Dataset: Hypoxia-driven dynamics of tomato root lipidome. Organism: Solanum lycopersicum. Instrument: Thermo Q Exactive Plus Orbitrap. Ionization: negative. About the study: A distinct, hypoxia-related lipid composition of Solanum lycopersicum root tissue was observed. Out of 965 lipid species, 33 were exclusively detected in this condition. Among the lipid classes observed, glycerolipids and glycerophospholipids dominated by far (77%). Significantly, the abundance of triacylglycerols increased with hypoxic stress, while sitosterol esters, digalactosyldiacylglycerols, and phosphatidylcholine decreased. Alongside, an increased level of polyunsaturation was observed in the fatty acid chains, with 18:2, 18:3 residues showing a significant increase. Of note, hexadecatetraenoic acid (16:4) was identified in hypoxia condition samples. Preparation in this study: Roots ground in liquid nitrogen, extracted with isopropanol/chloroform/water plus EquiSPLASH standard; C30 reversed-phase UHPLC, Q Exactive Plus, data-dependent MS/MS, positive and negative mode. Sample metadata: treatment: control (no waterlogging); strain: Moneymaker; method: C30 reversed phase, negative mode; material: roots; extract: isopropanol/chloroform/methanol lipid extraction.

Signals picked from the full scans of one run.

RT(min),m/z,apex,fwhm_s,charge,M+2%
21.27,121.028,1.6e5,161,1,-
21.28,197.962,1.1e5,22,-,-
21.28,854.618,8.0e4,19,-,-
21.29,808.628,9.9e4,9,-,-
21.29,888.669,9.9e4,10,1,22
21.29,112.944,1.3e5,8,-,-
21.30,127.039,5.8e4,3,-,-
21.31,113.987,5.1e5,4,-,-
21.32,112.980,1.7e5,11,-,-
21.35,843.635,3.6e5,9,1,18
21.36,114.988,9.7e4,2,-,-
21.36,815.627,6.0e4,9,-,-
21.38,113.024,1.3e5,5,-,-
21.40,116.920,4.1e5,3,-,-
21.41,112.946,1.4e5,8,-,-
21.41,976.737,9.5e4,12,-,-
21.43,113.987,4.8e5,2,-,-
21.43,113.925,2.1e5,2,-,-
21.44,740.641,1.3e5,16,1,10
21.45,117.935,5.1e5,8,-,-
21.45,112.981,1.9e5,19,-,-
21.46,113.023,2.0e5,7,-,-
21.46,114.988,1.2e5,13,-,-
21.46,977.741,6.2e4,11,-,-
21.46,698.630,6.2e4,8,1,-
21.46,127.039,6.1e4,12,-,-
21.47,112.944,1.4e5,5,-,-
21.48,142.928,2.7e5,5,-,-
21.48,158.990,9.7e4,13,-,-
21.48,294.950,7.1e4,8,-,-
21.50,101.923,6.0e4,27,-,-
21.51,156.980,5.0e5,36,-,-
21.51,113.925,3.8e5,5,-,-
21.51,134.920,8.1e4,6,-,-
21.51,158.981,6.8e4,27,-,-
21.52,258.901,4.0e5,22,-,-
21.52,142.928,3.5e5,3,-,-
21.52,117.918,2.6e5,8,-,-
21.52,101.932,2.4e5,24,1,-
21.52,200.858,1.5e5,22,-,-
21.52,916.709,1.2e5,15,1,-
21.52,115.923,6.7e4,26,-,-
21.52,102.930,6.2e4,7,-,-
21.53,134.893,4.1e5,5,-,-
21.53,118.923,3.1e5,8,-,-
21.53,131.914,1.5e5,26,-,-
21.53,158.967,6.9e4,18,-,-
21.53,160.891,6.7e4,43,-,-
21.54,112.946,1.8e5,8,-,-
21.55,259.900,8.8e4,23,-,-
21.55,118.935,8.5e4,26,-,-
21.55,115.878,6.0e4,6,-,-
21.55,113.925,3.9e5,6,-,-
21.55,115.915,6.4e4,8,-,-
21.56,113.023,1.9e5,2,-,-
21.58,134.893,4.6e5,17,-,-
21.58,112.980,2.0e5,15,-,-
21.58,136.890,1.5e5,21,-,-
21.58,810.555,8.6e4,7,1,-
21.58,727.621,8.2e4,7,1,-
21.59,117.918,2.6e5,18,-,-
21.59,113.024,1.4e5,7,-,-
21.59,176.912,5.8e4,22,-,-
21.60,115.915,5.9e4,11,-,-
21.61,118.925,1.4e5,17,-,-
21.61,664.623,1.2e5,8,1,-
21.61,146.926,8.8e4,25,-,-
21.61,158.909,6.0e4,17,-,-
21.62,142.928,3.3e5,11,-,-
21.62,160.917,2.8e5,24,-,-
21.63,113.023,2.1e5,2,-,-
21.63,115.959,6.0e4,14,-,-
21.64,113.925,3.3e5,4,-,-
21.64,127.039,6.0e4,5,-,-
21.65,113.024,1.5e5,3,-,-
21.67,869.651,7.0e4,12,1,-
21.69,898.654,2.9e5,9,1,-
21.69,112.945,1.7e5,7,-,-
21.69,112.980,1.6e5,7,-,-
21.71,881.651,2.1e5,7,1,21
21.73,156.980,4.8e5,17,-,-
21.73,113.024,1.3e5,7,-,-
21.73,210.916,1.1e5,26,-,-
21.73,147.920,7.8e4,181,-,-
21.73,728.642,6.6e4,8,1,-
21.74,213.910,2.1e5,26,1,-
21.75,130.928,1.4e5,26,-,-
21.76,149.936,3.8e5,53,-,-
21.76,142.928,3.2e5,7,-,-
21.76,261.914,1.1e5,27,-,-
21.76,294.950,1.1e5,13,-,-
21.76,145.086,8.0e4,114,-,-
21.76,128.958,7.0e4,104,-,-
21.76,333.856,5.9e4,15,-,-
21.76,204.940,5.9e4,28,-,-
21.77,336.855,1.0e5,24,-,-
21.78,112.980,1.9e5,9,-,-
21.79,134.920,7.8e4,8,-,-
21.79,127.039,7.1e4,7,-,-
21.79,158.968,6.5e4,19,-,-
21.79,334.854,6.2e4,24,-,-
21.84,800.617,1.9e5,8,1,14
21.84,585.525,1.4e5,10,1,13
21.84,158.990,1.0e5,12,-,-
21.84,180.972,7.8e4,44,-,-
21.84,884.638,6.5e4,12,1,-
21.86,808.628,9.5e4,7,1,22
21.86,740.641,8.7e4,8,1,-
21.88,239.059,9.3e4,9,-,-
21.88,127.039,5.9e4,3,-,-
21.89,313.078,6.0e4,10,-,-
21.91,113.024,1.2e5,3,-,-
21.91,146.922,1.1e5,22,-,-
21.93,248.960,2.8e5,38,1,-
21.94,145.049,2.2e5,27,-,-
21.94,113.023,1.9e5,2,-,-
21.98,112.980,1.9e5,6,-,-
21.98,112.946,1.9e5,4,-,-
21.99,112.988,2.1e5,482,-,-
21.99,112.981,1.9e5,4,-,-
22.01,113.021,7.1e4,5,-,-
22.01,112.944,1.7e5,8,-,-
22.01,127.039,5.9e4,4,-,-
22.04,113.925,2.4e5,4,-,-
22.04,112.981,1.8e5,7,-,-
22.05,149.936,4.0e5,25,-,-
22.05,113.023,2.4e5,10,-,-
22.05,143.070,7.6e4,774,-,-
22.09,826.632,7.4e4,10,1,-
22.11,895.667,8.5e4,10,1,29
22.12,103.039,1.3e5,84,-,-
22.13,134.893,2.7e5,10,-,-
22.13,145.049,2.0e5,5,-,-
22.13,585.525,1.4e5,11,1,-
22.14,113.925,3.2e5,5,-,-
22.15,142.928,3.1e5,11,-,-
22.15,121.028,1.7e5,57,-,-
22.16,112.981,1.2e5,2,-,-
22.17,694.635,1.6e5,8,1,18
22.17,115.915,6.1e4,13,-,-
22.18,113.925,4.1e5,5,-,-
22.18,142.928,3.7e5,5,-,-
22.18,220.877,2.5e5,19,-,-
22.18,136.890,1.1e5,14,-,-
22.18,197.962,1.0e5,20,-,-
22.18,158.967,6.9e4,17,-,-
22.19,258.901,4.2e5,14,-,-
22.19,222.878,3.9e5,19,-,-
22.19,133.922,3.8e5,16,1,-
22.19,101.932,2.3e5,16,-,-
22.19,112.980,1.7e5,8,-,-
22.19,224.880,1.6e5,19,-,-
22.19,200.858,1.6e5,13,-,-
22.19,118.925,1.5e5,15,-,-
22.19,218.877,1.3e5,22,-,-
22.19,210.916,1.2e5,16,-,-
22.19,336.855,1.1e5,13,1,46
22.19,190.887,1.1e5,20,-,-
22.19,294.950,9.2e4,17,-,-
22.19,146.926,8.5e4,12,-,-
22.19,134.920,8.3e4,16,-,-
22.19,290.866,8.1e4,19,-,-
22.19,159.893,7.4e4,20,-,-
22.19,184.889,7.0e4,16,-,-
22.19,156.894,7.0e4,16,-,-
22.19,160.891,6.8e4,9,-,-
22.19,330.857,6.6e4,12,-,-
22.19,101.923,6.1e4,16,-,-
22.19,158.969,6.1e4,9,-,-
22.19,159.039,5.9e4,8,-,-
22.20,213.910,2.5e5,14,1,-
22.20,216.879,2.2e5,20,-,-
22.20,113.023,2.0e5,8,-,-
22.20,187.888,6.5e4,19,-,-
22.20,118.931,5.8e4,11,-,-
22.22,219.878,2.3e5,19,-,-
22.22,221.878,1.6e5,19,-,-
22.22,334.854,8.3e4,9,-,-
22.22,214.909,6.7e4,15,-,-
22.23,156.980,5.1e5,19,1,13
22.23,134.893,3.5e5,9,-,-
22.23,118.923,2.9e5,15,-,-
22.23,114.933,2.8e5,16,-,-
22.23,160.917,2.5e5,17,-,-
22.23,100.924,2.2e5,6,-,-
22.23,130.928,1.6e5,19,-,-
22.23,259.900,9.3e4,9,-,-
22.23,227.981,7.9e4,15,-,-
22.23,333.856,7.9e4,16,-,-
22.23,188.887,6.2e4,21,-,-
22.23,236.930,6.1e4,19,-,-
22.25,724.646,4.0e5,5,1,16
22.25,838.629,2.2e5,7,1,15
22.25,792.633,1.7e5,5,1,16
22.25,112.945,1.4e5,6,-,-
22.25,131.914,1.4e5,10,-,-
22.25,118.935,7.9e4,16,-,-
22.25,102.930,5.8e4,9,-,-
22.26,271.016,1.4e5,50,-,-
22.27,113.024,8.4e4,2,-,-
22.28,228.905,1.4e5,26,-,-
22.30,117.935,1.7e5,2,-,-
22.30,112.946,6.5e4,3,-,-
22.32,113.023,1.3e5,2,-,-
22.41,113.023,9.6e4,2,-,-
22.41,112.946,6.2e4,2,-,-
22.42,112.981,6.5e4,4,-,-
22.44,883.666,1.8e5,9,1,18
22.45,132.922,2.6e5,4,-,-
22.46,832.639,3.7e5,8,-,-
22.46,112.981,1.1e5,7,-,-
22.47,113.987,2.5e5,5,-,-
22.49,132.922,3.8e5,3,-,-
22.51,833.642,1.2e5,8,1,-
22.52,113.987,3.2e5,3,-,-
22.53,112.980,1.1e5,4,-,-
22.54,116.919,2.1e5,4,-,-
22.56,113.987,4.0e5,3,-,-
22.60,117.935,4.0e5,5,-,-
22.60,712.646,2.7e5,8,1,14
22.60,780.633,9.0e4,7,1,15
22.62,113.925,2.7e5,6,-,-
22.62,117.918,2.0e5,6,-,-
22.63,134.920,7.1e4,7,-,-
22.66,113.023,1.9e5,8,-,-
22.66,160.891,6.0e4,8,-,-
22.68,112.945,1.7e5,14,-,-
22.71,113.925,4.2e5,5,-,-
22.72,149.936,3.5e5,41,-,-
22.72,792.633,2.6e5,9,1,14
22.72,145.049,2.2e5,134,-,-
22.72,838.623,2.0e5,9,1,18
22.72,113.022,1.9e5,2,-,-
22.72,197.962,1.0e5,28,-,-
22.72,158.990,1.0e5,15,-,-
22.72,158.967,7.5e4,10,-,-
22.72,127.039,7.3e4,11,-,-
22.72,115.915,6.7e4,10,-,-
22.72,115.960,5.8e4,3,-,-
22.73,112.980,2.0e5,16,-,-
22.73,112.987,1.4e5,22,-,-
22.73,871.666,1.0e5,8,1,23
22.74,158.909,5.9e4,15,-,-
22.75,112.946,1.6e5,4,-,-
22.75,115.879,6.5e4,20,-,-
22.77,160.891,6.8e4,19,-,-
22.79,121.028,1.7e5,37,-,-
22.79,112.980,1.6e5,9,-,-
22.79,845.650,6.1e4,12,-,-
22.80,158.968,6.4e4,12,-,-
22.81,220.877,3.0e5,24,-,-
22.81,219.878,2.4e5,24,-,-
22.81,433.368,1.7e5,27,-,-
22.81,218.877,1.5e5,23,-,-
22.81,162.892,1.0e5,25,-,-
22.81,159.893,7.6e4,24,-,-
22.83,222.878,4.1e5,24,-,-
22.83,216.879,2.1e5,24,-,-
22.83,221.878,1.6e5,23,-,-
22.83,184.889,7.1e4,22,-,-
22.83,188.887,7.0e4,24,-,-
22.84,224.880,1.5e5,24,-,-
22.84,156.894,7.5e4,25,-,-
22.84,187.888,7.3e4,24,-,-
22.84,160.934,7.1e4,14,-,-
22.84,236.930,6.9e4,26,-,-
22.86,114.933,3.3e5,23,-,-
22.86,189.920,2.9e5,27,-,-
22.86,130.928,2.0e5,24,-,-
22.86,136.890,1.6e5,23,-,-
22.86,145.930,1.4e5,25,-,-
22.86,330.857,8.3e4,19,-,-
22.86,135.893,6.5e4,7,-,-
22.86,160.990,6.2e4,24,-,-
22.88,156.980,5.4e5,26,-,-
22.88,113.925,5.2e5,17,-,-
22.88,134.893,4.9e5,10,-,-
22.88,142.928,4.9e5,4,-,-
22.88,133.922,4.6e5,23,1,-
22.88,160.917,3.5e5,22,1,4
22.88,101.932,3.2e5,23,1,-
22.88,213.910,2.9e5,25,1,-
22.88,200.858,2.6e5,15,-,-
22.88,131.914,1.8e5,24,-,-
22.88,259.900,1.7e5,13,-,-
22.88,294.950,1.1e5,28,-,-
22.88,118.935,1.1e5,23,-,-
22.88,134.920,1.1e5,17,-,-
22.88,333.856,1.0e5,16,-,-
22.88,256.906,9.8e4,9,-,-
22.88,334.854,9.5e4,23,-,-
22.88,274.896,8.3e4,6,-,-
22.88,214.909,7.8e4,24,-,-
22.88,101.923,7.3e4,24,-,-
22.88,332.855,6.6e4,17,-,-
22.88,201.858,6.5e4,13,-,-
22.89,336.855,1.4e5,22,1,44
22.89,112.944,1.4e5,3,-,-
22.89,335.856,7.8e4,14,-,-
22.89,280.898,7.7e4,16,-,-
22.89,137.034,5.9e4,29,-,-
22.90,118.925,1.7e5,10,-,-
22.90,112.980,1.6e5,12,-,-
22.90,210.916,1.4e5,25,-,-
22.91,118.923,4.3e5,23,-,-
22.91,113.023,2.0e5,12,-,-
22.92,190.887,1.1e5,25,-,-
22.92,180.972,8.2e4,30,-,-
22.93,142.928,4.1e5,4,-,-
22.93,115.880,5.8e4,8,-,-
22.94,102.930,7.0e4,16,-,-
22.95,127.039,6.4e4,3,-,-
22.95,822.644,6.3e4,6,1,-
22.96,149.936,3.3e5,4,-,-
22.96,754.656,1.5e5,7,1,16
22.96,290.866,8.3e4,27,-,-
22.98,248.960,3.5e5,27,1,-
22.98,113.023,1.9e5,7,-,-
22.98,138.018,1.4e5,51,-,-
22.98,928.701,1.3e5,9,1,19
22.99,271.016,1.5e5,27,-,-
23.01,112.945,1.7e5,15,-,-
23.02,112.946,1.2e5,4,-,-
23.02,112.980,1.2e5,7,-,-
23.02,599.541,1.0e5,10,1,12
23.06,872.670,4.0e5,8,1,7
23.06,113.023,1.3e5,4,-,-
23.06,112.944,8.1e4,4,-,-
23.14,845.651,5.2e5,9,1,19
23.14,146.922,1.4e5,22,-,-
23.14,840.646,1.0e5,14,1,18
23.18,113.987,3.2e5,5,-,-
23.19,983.731,7.3e4,8,1,20
23.25,117.935,3.6e5,4,-,-
23.25,991.745,5.9e4,8,1,20
23.26,113.987,5.1e5,6,-,-
23.26,113.925,2.2e5,5,-,-
23.28,726.662,1.4e5,6,1,14
23.29,113.023,2.1e5,10,-,-
23.32,112.945,1.8e5,10,-,-
23.32,112.980,1.8e5,11,-,-
23.32,852.648,1.4e5,10,1,20
23.32,236.930,6.8e4,18,-,-
23.32,160.917,2.2e5,6,-,-
23.33,145.086,8.3e4,59,-,-
23.33,188.887,6.8e4,14,-,-
23.33,158.967,6.2e4,8,-,-
23.34,146.926,7.4e4,15,-,-
23.34,214.909,6.6e4,17,-,-
23.35,189.920,2.3e5,30,-,-
23.35,100.924,1.7e5,8,1,29
23.35,118.935,8.1e4,17,-,-
23.36,113.925,3.4e5,9,-,-
23.36,330.857,7.8e4,28,-,-
23.36,160.891,7.1e4,9,-,-
23.36,127.039,6.6e4,7,-,-
23.36,335.856,6.3e4,17,-,-
23.36,194.929,6.1e4,148,-,-
23.37,156.980,5.1e5,30,1,22
23.37,149.936,4.1e5,51,-,-
23.37,142.928,3.3e5,15,-,-
23.37,133.922,3.1e5,28,-,-
23.37,219.878,2.6e5,14,-,-
23.37,220.877,2.5e5,16,-,-
23.37,101.932,2.2e5,16,1,7
23.37,216.879,2.2e5,18,-,-
23.37,112.980,2.1e5,16,-,-
23.37,130.928,1.7e5,16,-,-
23.37,112.980,1.7e5,12,-,-
23.37,221.878,1.6e5,14,-,-
23.37,218.877,1.3e5,15,-,-
23.37,210.916,1.3e5,30,-,-
23.37,738.662,9.2e4,9,1,-
23.37,134.920,7.7e4,13,-,-
23.37,156.894,7.0e4,17,-,-
23.37,288.865,6.6e4,17,-,-
23.37,663.572,6.4e4,14,1,-
23.37,342.855,6.2e4,11,-,-
23.37,317.006,6.1e4,14,-,-
23.39,222.878,3.7e5,18,-,-
23.39,134.893,3.5e5,9,-,-
23.39,160.917,2.6e5,23,-,-
23.39,114.933,2.5e5,28,-,-
23.39,213.910,2.1e5,17,-,-
23.39,200.858,1.7e5,13,-,-
23.39,224.880,1.7e5,13,-,-
23.39,336.855,1.4e5,14,-,-
23.39,131.914,1.3e5,29,-,-
23.39,114.988,1.3e5,38,-,-
23.39,145.930,1.3e5,16,-,-
23.39,162.892,1.2e5,15,-,-
23.39,259.900,1.1e5,12,-,-
23.39,290.865,9.6e4,15,-,-
23.39,334.854,9.0e4,13,-,-
23.39,187.888,6.9e4,28,-,-
23.41,258.901,4.7e5,13,-,-
23.41,271.016,1.5e5,13,-,-
23.41,916.701,1.2e5,8,1,18
23.41,294.950,1.0e5,12,1,-
23.41,197.962,1.0e5,13,-,-
